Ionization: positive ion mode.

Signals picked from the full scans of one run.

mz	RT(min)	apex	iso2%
442.274	6.37	3.6e1	-
547.297	6.41	4.2e1	-
159.117	6.42	1.8e1	-
139.990	6.43	1.3e1	-
149.138	6.44	2.9e1	-
284.074	6.45	3.5e1	-
729.208	6.47	3.0e1	-
669.188	6.47	1.8e1	-
112.962	6.47	1.5e1	-
419.103	6.48	5.9e1	-
112.018	6.49	3.2e1	-
405.119	6.49	2.1e1	-
111.988	6.49	2.1e1	-
893.825	6.50	2.3e1	-
699.208	6.55	4.4e1	-
145.932	6.55	1.7e1	-
154.996	6.56	1.8e1	-
130.010	6.58	1.8e1	-
156.968	6.58	1.4e1	-
169.985	6.60	2.0e1	-
172.003	6.61	1.7e1	-
549.304	6.62	5.4e1	-
315.238	6.62	3.6e1	-
764.415	6.63	2.4e1	-
112.960	6.63	1.6e1	-
139.991	6.64	1.7e1	-
111.988	6.65	2.6e1	-
156.972	6.65	1.3e1	-
130.012	6.66	1.3e1	-
159.969	6.70	1.6e1	-
182.976	6.70	1.4e1	-
317.251	6.71	1.4e1	-
515.166	6.71	1.7e1	-
114.972	6.71	1.4e1	-
111.984	6.73	2.5e1	-
110.020	6.75	2.1e1	-
158.006	6.76	3.1e1	-
172.001	6.76	1.5e1	-
102.013	6.78	1.3e1	-
169.982	6.81	2.0e1	-
112.964	6.82	1.5e1	-
171.996	6.82	1.4e1	-
115.966	6.85	2.0e1	-
112.019	6.87	3.6e1	-
100.510	6.88	1.4e1	-
186.962	6.91	5.2e1	-
171.999	6.91	1.7e1	-
111.984	6.92	2.6e1	-
139.990	6.93	1.5e1	-
169.981	6.95	2.1e1	-
356.096	6.96	2.1e1	-
563.298	6.97	2.3e1	-
112.016	6.99	3.1e1	-
616.299	6.99	2.4e1	-
599.315	7.00	6.2e1	-
211.138	7.00	1.6e1	-
557.169	7.01	4.1e1	-
145.931	7.03	1.5e1	-
172.000	7.03	1.4e1	-
159.965	7.04	1.6e1	-
182.977	7.04	1.4e1	-
333.092	7.08	6.1e1	-
330.075	7.08	3.4e1	-
426.033	7.08	2.0e1	-
169.980	7.08	1.9e1	-
139.994	7.08	1.6e1	-
100.509	7.09	1.3e1	-
115.968	7.10	1.8e1	-
171.996	7.10	1.6e1	-
128.957	7.12	5.4e1	-
143.966	7.13	1.3e1	-
111.990	7.14	2.1e1	-
368.201	7.15	1.5e1	-
1092.526	7.15	5.6e1	-
692.361	7.15	4.7e1	-
387.157	7.15	4.5e1	-
171.110	7.15	3.2e1	-
595.297	7.15	1.8e1	-
236.177	7.15	1.4e1	-
360.278	7.16	6.0e1	-
709.391	7.16	4.2e1	-
424.162	7.16	3.5e1	-
1094.527	7.16	2.8e1	-
347.264	7.16	1.5e1	-
307.091	7.17	6.1e1	-
267.069	7.17	3.6e1	-
135.120	7.17	3.4e1	-
139.994	7.19	1.6e1	-
172.001	7.20	1.3e1	-
154.991	7.21	2.1e1	-
110.020	7.22	2.6e1	-
159.973	7.22	1.6e1	-
158.010	7.23	3.0e1	-
130.013	7.25	1.6e1	-
171.998	7.26	1.8e1	-
143.962	7.26	1.4e1	-
143.967	7.27	1.5e1	-
114.976	7.27	1.4e1	-
236.946	7.27	1.3e1	-
128.955	7.28	6.3e1	-
158.005	7.28	2.4e1	-
111.520	7.29	1.4e1	-
112.961	7.30	1.8e1	-
145.934	7.33	1.3e1	-
130.009	7.34	1.5e1	-
154.993	7.35	1.9e1	-
111.987	7.36	2.6e1	-
169.987	7.36	1.8e1	-
186.963	7.37	4.0e1	-
226.183	7.37	2.6e1	-
141.965	7.38	4.3e1	-
172.000	7.39	1.3e1	-
231.053	7.40	2.0e1	-
139.991	7.40	1.5e1	-
111.523	7.40	1.4e1	-
127.041	7.41	2.6e1	-
130.013	7.41	1.4e1	-
401.177	7.42	1.9e1	-
158.009	7.45	2.6e1	-
114.972	7.45	1.5e1	-
241.889	7.47	1.6e1	-
100.511	7.47	1.5e1	-
112.965	7.48	1.3e1	-
111.988	7.48	2.7e1	-
171.996	7.48	1.5e1	-
143.968	7.49	1.7e1	-
211.138	7.52	4.9e1	-
285.072	7.52	4.9e1	-
294.136	7.52	2.9e1	-
123.122	7.52	2.7e1	-
121.105	7.53	1.6e1	-
166.137	7.53	2.3e1	-
625.469	7.59	6.1e1	-
362.297	7.59	6.1e1	-
596.308	7.59	5.0e1	-
607.454	7.59	4.7e1	-
721.407	7.59	4.4e1	-
1044.643	7.59	3.9e1	-
355.235	7.59	1.4e1	-
720.410	7.59	5.7e1	-
1097.553	7.59	5.0e1	-
267.074	7.59	3.8e1	-
301.264	7.59	3.5e1	-
376.308	7.59	3.5e1	-
426.180	7.59	3.4e1	-
179.150	7.59	3.2e1	-
384.167	7.59	2.0e1	-
817.329	7.59	1.9e1	-
125.098	7.59	1.8e1	-
818.314	7.59	1.3e1	-
171.107	7.60	3.9e1	-
301.256	7.60	3.4e1	-
151.118	7.60	3.4e1	-
107.087	7.60	1.4e1	-
111.082	7.60	1.4e1	-
481.320	7.61	5.6e1	-
612.296	7.62	5.2e1	-
211.138	7.63	1.7e1	-
186.961	7.64	4.5e1	-
145.935	7.64	1.5e1	-
141.962	7.66	3.8e1	-
115.971	7.66	1.3e1	-
600.308	7.67	1.5e1	-
452.225	7.69	5.0e1	-
137.136	7.70	6.2e1	-
133.103	7.70	6.0e1	-
480.242	7.70	5.3e1	-
135.121	7.70	4.5e1	-
121.103	7.70	3.9e1	-
237.154	7.70	3.8e1	-
215.172	7.70	2.8e1	-
123.084	7.70	2.8e1	-
105.072	7.70	2.4e1	-
761.316	7.70	2.3e1	-
167.149	7.70	1.8e1	-
267.120	7.70	3.5e1	-
237.149	7.70	2.6e1	-
310.101	7.70	2.4e1	-
115.079	7.70	1.7e1	-
280.105	7.71	3.0e1	-
105.074	7.71	2.1e1	-
535.152	7.71	1.3e1	-
154.994	7.72	1.6e1	-
130.010	7.75	1.3e1	-
115.968	7.75	1.8e1	-
143.966	7.83	1.5e1	-
186.960	7.84	6.0e1	-
241.888	7.85	1.4e1	-
156.979	7.88	2.3e1	-
111.988	7.89	2.1e1	-
130.012	7.89	1.4e1	-
524.270	7.91	2.6e1	-
115.968	7.91	1.9e1	-
141.964	7.92	4.3e1	-
602.360	7.92	3.8e1	-
682.277	7.92	2.1e1	-
257.231	7.93	4.7e1	-
679.280	7.93	1.7e1	-
641.250	7.93	1.6e1	-
684.260	7.93	1.5e1	-
111.524	7.93	1.3e1	-
139.990	7.94	2.1e1	-
607.306	7.95	4.5e1	-
513.288	7.95	3.2e1	-
158.006	7.95	2.9e1	-
505.285	7.95	2.7e1	-
607.317	7.96	4.7e1	-
566.311	7.96	2.2e1	-
609.298	7.96	1.4e1	-
312.123	7.96	1.4e1	-
299.243	7.97	4.7e1	-
283.247	7.97	4.7e1	-
547.295	7.97	4.7e1	-
636.230	7.97	4.7e1	-
511.277	7.97	2.7e1	-
111.985	7.97	2.4e1	-
159.971	7.99	1.7e1	-
154.992	8.01	1.9e1	-
156.970	8.03	1.3e1	-
159.974	8.05	1.3e1	-
172.002	8.06	1.4e1	-
241.892	8.06	1.3e1	-
169.983	8.07	2.2e1	-
111.523	8.07	1.5e1	-
257.237	8.07	1.4e1	-
143.964	8.07	1.4e1	-
393.109	8.08	1.8e1	-
145.936	8.08	1.6e1	-
154.997	8.08	1.7e1	-
505.243	8.09	1.7e1	-
149.025	8.14	3.9e1	-
112.963	8.14	1.8e1	-
184.986	8.14	1.3e1	-
100.509	8.16	2.0e1	-
141.965	8.17	4.8e1	-
158.009	8.17	2.6e1	-
128.954	8.19	6.1e1	-
154.991	8.22	1.8e1	-
169.980	8.24	1.5e1	-
114.974	8.24	1.5e1	-
186.962	8.26	5.1e1	-
169.985	8.26	1.8e1	-
159.970	8.28	1.2e1	-
228.201	8.29	5.0e1	-
111.987	8.29	3.1e1	-
184.987	8.29	1.5e1	-
141.962	8.30	4.6e1	-
156.973	8.30	1.5e1	-
184.989	8.33	1.7e1	-
139.994	8.34	2.2e1	-
128.957	8.35	4.7e1	-
154.998	8.37	2.2e1	-
169.982	8.40	2.3e1	-
102.022	8.42	1.3e1	-
241.892	8.43	1.5e1	-
171.998	8.45	1.6e1	-
171.993	8.46	1.4e1	-
145.932	8.46	1.4e1	-
186.964	8.48	5.5e1	-
186.960	8.49	4.2e1	-
184.988	8.52	1.9e1	-
154.995	8.54	1.6e1	-
139.990	8.56	2.3e1	-
497.323	8.57	1.9e1	-
112.963	8.60	1.7e1	-
111.523	8.60	1.4e1	-
387.186	8.61	3.0e1	-
111.520	8.61	1.3e1	-
159.969	8.63	1.4e1	-
241.891	8.63	2.2e1	-
100.511	8.64	2.1e1	-
158.008	8.65	2.0e1	-
265.111	8.67	4.2e1	-
154.997	8.68	1.6e1	-
113.062	8.68	1.6e1	-
112.957	8.68	1.4e1	-
141.964	8.69	4.8e1	-
241.885	8.73	1.9e1	-
171.998	8.74	1.3e1	-
100.511	8.75	2.4e1	-
169.986	8.77	1.9e1	-
158.007	8.78	2.4e1	-
186.961	8.81	4.6e1	-
130.970	8.82	6.2e1	-
112.966	8.82	2.3e1	-
139.993	8.84	2.5e1	-
115.966	8.85	2.8e1	-
143.968	8.87	1.6e1	-
112.520	8.87	1.3e1	-
128.954	8.89	5.6e1	-
110.021	8.89	3.3e1	-
184.989	8.93	1.5e1	-
186.963	8.94	5.2e1	-
172.000	8.94	1.3e1	-
112.958	8.95	1.3e1	-
169.982	8.96	1.6e1	-
111.987	8.98	3.0e1	-
139.993	8.98	2.3e1	-
171.994	8.98	1.4e1	-
184.989	8.99	1.6e1	-
128.956	9.00	5.5e1	-
112.518	9.04	1.2e1	-
158.010	9.05	2.0e1	-
111.523	9.05	1.9e1	-
169.987	9.06	1.6e1	-
488.271	9.11	5.6e1	-
366.048	9.11	4.5e1	-
147.069	9.11	4.1e1	-
489.104	9.11	3.7e1	-
156.978	9.11	1.6e1	-
724.225	9.12	5.2e1	-
268.135	9.12	3.9e1	-
321.050	9.12	3.4e1	-
426.151	9.12	2.5e1	-
471.250	9.12	2.4e1	-
323.048	9.12	2.4e1	-
129.057	9.12	2.2e1	-
295.083	9.12	2.2e1	-
263.097	9.12	2.0e1	-
222.054	9.12	1.9e1	-
406.229	9.12	1.9e1	-
607.238	9.12	1.8e1	-
831.274	9.12	1.5e1	-
415.137	9.12	2.7e1	-
122.076	9.12	2.1e1	-
235.010	9.12	2.1e1	-
488.116	9.12	1.8e1	-
355.112	9.12	1.8e1	-
489.113	9.13	4.3e1	-
440.102	9.13	3.1e1	-
184.990	9.16	2.2e1	-
130.013	9.16	1.8e1	-
159.972	9.16	1.7e1	-
158.008	9.17	2.1e1	-
391.285	9.18	1.7e1	-
391.295	9.18	1.6e1	-
112.960	9.20	1.3e1	-
111.987	9.22	2.2e1	-
154.991	9.24	1.8e1	-
113.966	9.26	4.8e1	-
388.197	9.26	2.1e1	-
241.890	9.26	2.0e1	-
128.956	9.29	5.3e1	-
143.967	9.29	1.6e1	-
130.973	9.30	5.0e1	-
141.964	9.30	5.0e1	-
184.990	9.30	1.6e1	-
115.966	9.31	2.5e1	-
169.983	9.31	2.0e1	-
159.968	9.31	1.6e1	-
113.968	9.33	5.4e1	-
115.969	9.34	1.9e1	-
111.525	9.34	1.7e1	-
158.006	9.35	2.4e1	-
154.994	9.35	1.9e1	-
112.960	9.37	1.4e1	-
139.991	9.38	2.5e1	-
140.963	9.41	1.7e1	-
110.020	9.43	3.1e1	-
186.963	9.44	5.0e1	-
159.976	9.44	1.6e1	-
154.995	9.46	1.5e1	-
140.956	9.46	1.3e1	-
113.965	9.48	4.5e1	-
111.986	9.49	2.5e1	-
316.289	9.50	3.9e1	-
128.954	9.50	4.3e1	-
115.966	9.51	2.2e1	-
304.292	9.51	2.1e1	-
112.964	9.54	2.1e1	-
182.982	9.57	1.3e1	-
275.206	9.58	2.2e1	-
112.520	9.58	1.3e1	-
184.994	9.59	1.4e1	-
128.957	9.61	4.5e1	-
143.965	9.62	2.0e1	-
165.991	9.62	1.4e1	-
115.970	9.63	2.6e1	-
143.961	9.63	1.9e1	-
113.020	9.63	1.6e1	-
154.995	9.65	2.1e1	-
241.889	9.65	1.5e1	-
158.007	9.67	2.4e1	-
156.973	9.67	1.6e1	-
143.968	9.69	1.8e1	-
159.968	9.69	1.5e1	-
275.208	9.72	2.3e1	-
130.016	9.76	1.4e1	-
111.985	9.77	2.5e1	-
141.966	9.78	4.3e1	-
145.935	9.79	1.5e1	-
111.523	9.80	2.0e1	-
113.017	9.81	1.6e1	-
169.981	9.82	1.8e1	-
130.971	9.83	5.1e1	-
182.973	9.83	1.9e1	-
186.962	9.83	5.4e1	-
158.007	9.83	2.3e1	-
165.990	9.83	1.3e1	-
154.993	9.86	2.1e1	-
